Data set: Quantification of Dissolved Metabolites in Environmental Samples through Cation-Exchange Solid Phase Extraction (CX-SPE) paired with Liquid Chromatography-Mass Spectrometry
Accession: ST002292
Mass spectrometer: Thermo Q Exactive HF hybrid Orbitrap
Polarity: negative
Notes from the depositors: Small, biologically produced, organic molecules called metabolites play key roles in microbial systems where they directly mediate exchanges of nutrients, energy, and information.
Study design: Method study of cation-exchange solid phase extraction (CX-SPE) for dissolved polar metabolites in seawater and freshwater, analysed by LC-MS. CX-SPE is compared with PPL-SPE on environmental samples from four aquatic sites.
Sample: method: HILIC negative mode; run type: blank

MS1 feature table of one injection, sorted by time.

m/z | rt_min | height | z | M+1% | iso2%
159.029 | 12.47 | 3.2e5 | 1 | 7 | -
193.014 | 12.47 | 2.2e5 | 1 | 15 | -
149.024 | 12.47 | 8.6e4 | - | - | -
80.974 | 12.47 | 5.0e4 | - | - | -
145.967 | 12.48 | 1.6e5 | - | - | -
113.023 | 12.48 | 6.0e4 | - | - | -
181.014 | 12.53 | 3.3e5 | - | - | -
122.035 | 12.53 | 3.0e5 | - | - | -
61.027 | 12.53 | 6.3e4 | - | - | -
61.996 | 12.55 | 3.2e5 | - | - | -
214.082 | 12.55 | 1.4e5 | - | - | -
214.012 | 12.55 | 7.2e4 | - | - | -
166.014 | 12.55 | 7.1e4 | - | - | -
122.024 | 12.55 | 5.3e4 | - | - | -
269.013 | 12.56 | 7.2e4 | - | - | -
195.992 | 12.58 | 5.7e4 | - | - | -
329.125 | 12.61 | 4.7e4 | - | - | -
122.035 | 12.63 | 3.5e5 | - | - | -
90.009 | 12.63 | 3.4e5 | - | - | -
66.009 | 12.63 | 2.8e5 | - | - | -
199.062 | 12.63 | 6.1e4 | - | - | -
164.065 | 12.63 | 4.8e4 | - | - | -
389.127 | 12.66 | 3.4e5 | - | - | -
227.002 | 12.66 | 1.4e5 | - | - | -
391.124 | 12.66 | 1.1e5 | - | - | -
180.030 | 12.66 | 9.9e4 | - | - | -
241.085 | 12.66 | 4.7e4 | - | - | -
375.132 | 12.68 | 2.7e5 | - | - | -
416.146 | 12.68 | 2.1e5 | - | - | -
397.114 | 12.68 | 8.9e4 | - | - | -
481.097 | 12.68 | 8.6e4 | - | - | -
503.079 | 12.68 | 5.1e4 | - | - | -
242.997 | 12.69 | 3.1e5 | - | - | -
120.994 | 12.69 | 1.3e5 | - | - | -
211.487 | 12.69 | 7.2e4 | - | - | -
399.156 | 12.69 | 5.9e4 | - | - | -
388.124 | 12.69 | 4.7e4 | - | - | -
112.998 | 12.71 | 5.1e4 | - | - | -
587.061 | 12.73 | 4.8e4 | - | - | -
177.040 | 12.74 | 1.3e5 | - | - | -
114.935 | 12.74 | 1.1e5 | - | - | -
212.131 | 12.74 | 4.9e4 | - | - | -
129.018 | 12.79 | 7.8e4 | - | - | -
125.899 | 12.79 | 7.6e4 | - | - | -
197.999 | 12.81 | 7.2e4 | - | - | -
120.037 | 12.86 | 1.3e5 | - | - | -
102.027 | 12.86 | 1.1e5 | - | - | -
184.991 | 12.86 | 5.7e4 | - | - | -
202.018 | 12.91 | 2.7e5 | - | - | -
170.009 | 12.91 | 5.8e4 | - | - | -
178.934 | 12.91 | 5.8e4 | - | - | -
143.026 | 12.91 | 4.8e4 | - | - | -
175.024 | 12.94 | 1.2e5 | - | - | -
192.998 | 12.94 | 9.6e4 | - | - | -
180.926 | 12.99 | 5.2e4 | - | - | -
417.976 | 12.99 | 4.6e4 | - | - | -
145.014 | 13.02 | 1.8e5 | - | - | -
114.935 | 13.02 | 1.1e5 | - | - | -
112.998 | 13.02 | 5.1e4 | - | - | -
212.018 | 13.02 | 5.0e4 | - | - | -
170.047 | 13.02 | 4.8e4 | - | - | -
138.019 | 13.04 | 1.2e5 | - | - | -
228.982 | 13.04 | 8.3e4 | - | - | -
114.935 | 13.10 | 9.6e4 | - | - | -
182.009 | 13.10 | 8.9e4 | - | - | -
61.017 | 13.19 | 1.1e5 | - | - | -
69.008 | 13.19 | 9.9e4 | - | - | -
216.981 | 13.19 | 5.5e4 | - | - | -
322.887 | 13.20 | 6.3e4 | - | - | -
166.957 | 13.22 | 1.7e5 | - | - | -
191.020 | 13.22 | 6.1e4 | - | - | -
167.001 | 13.24 | 7.0e4 | - | - | -
66.009 | 13.25 | 3.9e5 | - | - | -
119.024 | 13.25 | 1.3e5 | - | - | -
120.019 | 13.25 | 9.9e4 | - | - | -
150.030 | 13.25 | 8.9e4 | - | - | -
135.030 | 13.25 | 8.6e4 | - | - | -
162.078 | 13.25 | 8.1e4 | - | - | -
158.035 | 13.25 | 6.8e4 | - | - | -
350.871 | 13.25 | 6.8e4 | - | - | -
176.083 | 13.25 | 6.2e4 | - | - | -
199.074 | 13.25 | 5.9e4 | - | - | -
141.066 | 13.25 | 5.1e4 | - | - | -
123.030 | 13.25 | 4.8e4 | - | - | -
214.082 | 13.27 | 1.1e5 | - | - | -
416.843 | 13.29 | 5.6e4 | - | - | -
334.897 | 13.32 | 2.1e5 | - | - | -
103.003 | 13.33 | 3.8e5 | - | - | -
400.869 | 13.33 | 1.5e5 | - | - | -
204.913 | 13.37 | 9.7e4 | - | - | -
114.935 | 13.40 | 9.3e4 | - | - | -
163.024 | 13.42 | 2.1e5 | - | - | -
244.906 | 13.42 | 1.1e5 | - | - | -
193.003 | 13.44 | 9.3e4 | - | - | -
95.975 | 13.45 | 6.1e4 | - | - | -
122.967 | 13.47 | 3.9e5 | - | - | -
72.992 | 13.47 | 3.6e5 | - | - | -
121.044 | 13.47 | 3.5e5 | - | - | -
95.024 | 13.47 | 3.4e5 | - | - | -
114.019 | 13.47 | 3.1e5 | - | - | -
